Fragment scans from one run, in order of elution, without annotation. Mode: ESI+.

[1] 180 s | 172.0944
strong (>30%): 172.0942 148.9770
medium (5-30%): 130.9662 94.0323 150.0141 122.0190 107.9504 89.9401 125.9608
weak (<5%): 72.9376 71.9302 84.9600 162.8429

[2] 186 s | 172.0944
strong (>30%): 172.0942 148.9770
medium (5-30%): 130.9661 150.0140 89.9403 94.0324 107.9505 125.9611 122.0194
weak (<5%): 71.9297 92.0039 146.9609 89.9207 77.8757

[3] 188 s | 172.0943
strong (>30%): 172.0939 148.9767
medium (5-30%): 130.9661 94.0322 89.9401 150.0136 122.0188 107.9501 125.9610
weak (<5%): 84.9599 146.9603 92.0104 90.9474 118.0999

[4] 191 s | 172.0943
strong (>30%): 172.0939 148.9769
medium (5-30%): 130.9659 150.0140 94.0323 89.9399 107.9500 122.0187 125.9604
weak (<5%): 128.9507 71.9295 132.0033 84.9599 99.9717

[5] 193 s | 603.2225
strong (>30%): 167.0699
medium (5-30%): 109.0646 417.1309 447.1475 137.0595 313.8041 181.0873 423.3840 465.8530 96.0043 68.9377 76.9409

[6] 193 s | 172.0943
strong (>30%): 172.0941 148.9768
medium (5-30%): 94.0321 130.9662 150.0137 89.9399 122.0190 107.9502 125.9605
weak (<5%): 132.0031 84.9598 139.9329 90.9476

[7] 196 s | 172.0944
strong (>30%): 172.0940 148.9768
medium (5-30%): 94.0321 130.9661 150.0140 107.9502 89.9400 125.9609 122.0188 92.0042
weak (<5%): 84.9599 72.9373 140.1701

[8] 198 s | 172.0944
strong (>30%): 172.0941 148.9768
medium (5-30%): 130.9663 150.0142 94.0322 89.9400 107.9503 122.0190 125.9606
weak (<5%): 99.0032 151.0126 72.9374

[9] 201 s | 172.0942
strong (>30%): 172.0938 148.9765
medium (5-30%): 150.0138 130.9660 94.0321 89.9397 107.9501 125.9605 122.0187 84.9596
weak (<5%): 71.9296 57.9069 64.0652

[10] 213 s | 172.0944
strong (>30%): 172.0941 148.9770
medium (5-30%): 150.0143 94.0321 130.9662 89.9401 125.9611 122.0192 107.9502
weak (<5%): 71.9299 84.9602

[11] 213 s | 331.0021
strong (>30%): 98.9843
medium (5-30%): 176.9892 252.9960
weak (<5%): 174.9920 111.1081 100.9887

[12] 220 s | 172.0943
strong (>30%): 172.0941 148.9768 150.0139
medium (5-30%): 94.0323 89.9400 130.9660 122.0188 107.9504 125.9608 132.0035
weak (<5%): 146.9608 71.9298 95.9637 167.8258

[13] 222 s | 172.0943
strong (>30%): 172.0941 148.9769
medium (5-30%): 150.0138 130.9664 94.0321 122.0191 89.9401 107.9504 125.9611
weak (<5%): 84.9600 99.0034 132.0028 92.0044 128.9505 139.8761 72.9378 64.0260

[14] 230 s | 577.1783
strong (>30%): 499.1645 143.0021
medium (5-30%): 98.9758 124.9912 161.0122 185.0128 471.1720 203.0231 251.0584 277.0746 56.9656 259.0645 161.2098
weak (<5%): 61.9957 67.0139

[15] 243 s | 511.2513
strong (>30%): 511.2507
medium (5-30%): 305.1746 277.1794 245.1534 217.1584 337.2011 315.1573 397.2265 92.0109 451.2285 495.1464 469.1968
weak (<5%): 119.8921 199.1482 172.0420 79.9442 54.9506

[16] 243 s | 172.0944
strong (>30%): 172.0943 148.9769
medium (5-30%): 150.0138 94.0323 122.0191 130.9663 89.9401 107.9502 125.9613
weak (<5%): 128.9506 72.0347

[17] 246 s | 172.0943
strong (>30%): 172.0940 148.9768
medium (5-30%): 94.0323 150.0138 122.0190 130.9660 107.9503 89.9402 125.9616
weak (<5%): 84.9600 72.0447 79.0209

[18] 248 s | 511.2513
strong (>30%): 511.2501
medium (5-30%): 245.1527 217.1590 277.1801 451.2287 305.1746 273.1472 227.1420
weak (<5%): 368.2386 145.9384 143.8987 233.2516 246.9579 140.8884 75.0245 51.9949

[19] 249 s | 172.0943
strong (>30%): 172.0941
medium (5-30%): 150.0143 148.9766 94.0323 122.0186 130.9660 89.9403 107.9504
weak (<5%): 125.9609 132.0032 128.9509

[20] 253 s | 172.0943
strong (>30%): 172.0938
medium (5-30%): 150.0140 148.9767 94.0322 130.9662 122.0189 107.9501
weak (<5%): 89.9402 84.9600 72.0450 51.0332 136.9554

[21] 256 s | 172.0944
strong (>30%): 172.0940
medium (5-30%): 148.9770 94.0323 150.0141 122.0189
weak (<5%): 89.9402 130.9658 107.9502 84.9600 125.9612 128.9504 107.8484

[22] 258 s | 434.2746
strong (>30%): 233.1531 385.2208 293.1733 205.1582 265.1794
medium (5-30%): 357.2264 325.2003 215.1425 297.2053 187.1481 237.1822 407.7072 261.1500
weak (<5%): 87.0030

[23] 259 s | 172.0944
strong (>30%): 172.0941
medium (5-30%): 148.9769 94.0321 150.0137 122.0194 130.9662 107.9502
weak (<5%): 89.9400 128.9507 79.1044 50.9288

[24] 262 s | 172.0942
strong (>30%): 172.0939
medium (5-30%): 148.9767 150.0136 94.0322 122.0187 89.9402 130.9662
weak (<5%): 125.9605 159.9926 107.9508 162.8438 53.9176

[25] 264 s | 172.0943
strong (>30%): 172.0940
medium (5-30%): 150.0143 148.9766 94.0322 122.0188 130.9660 89.9399
weak (<5%): 107.9506 64.0910 84.9594 71.9658 58.0411

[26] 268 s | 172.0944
strong (>30%): 172.0940
medium (5-30%): 150.0141 148.9764 94.0324 122.0193
weak (<5%): 130.9661 89.9403 133.8315 107.9506 125.9607 146.9603 99.0035 105.9346 140.0158

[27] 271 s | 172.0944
strong (>30%): 172.0940
medium (5-30%): 94.0322 150.0133 148.9768 122.0192
weak (<5%): 107.9502 125.9609 89.9401 130.9661 84.9598 96.8745 132.0029

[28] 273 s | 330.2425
strong (>30%): 330.2430
medium (5-30%): 98.9843 88.0758 106.0861 252.9893 304.7733 161.1260 123.8565 312.3249 172.8039

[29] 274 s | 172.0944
strong (>30%): 172.0941
medium (5-30%): 150.0142 94.0321 148.9769 122.0190
weak (<5%): 92.0038 125.9604 128.9509 98.8644 99.0040 130.9660 89.9400 91.9855 96.1141 79.8777

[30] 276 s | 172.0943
strong (>30%): 172.0940
medium (5-30%): 148.9765 150.0140 94.0322 122.0190 92.0042
weak (<5%): 125.9610 130.9657 89.9399 107.9504 94.0267 68.0309

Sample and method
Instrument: LTQ Orbitrap
Study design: A set of pure natural compounds isolated from various plant species by a company, run as standards for MS/MS spectral library building. No experimental comparison is designed.
Preparation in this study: Pure compounds analysed by LC-MS/MS on an LTQ Orbitrap in positive ion mode.
Material: pure plant-isolated natural compound
Run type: standard
Method: LTQ Orbitrap, positive mode
Title: MSMS-Chooser-[PF078-Stds-01]
Repository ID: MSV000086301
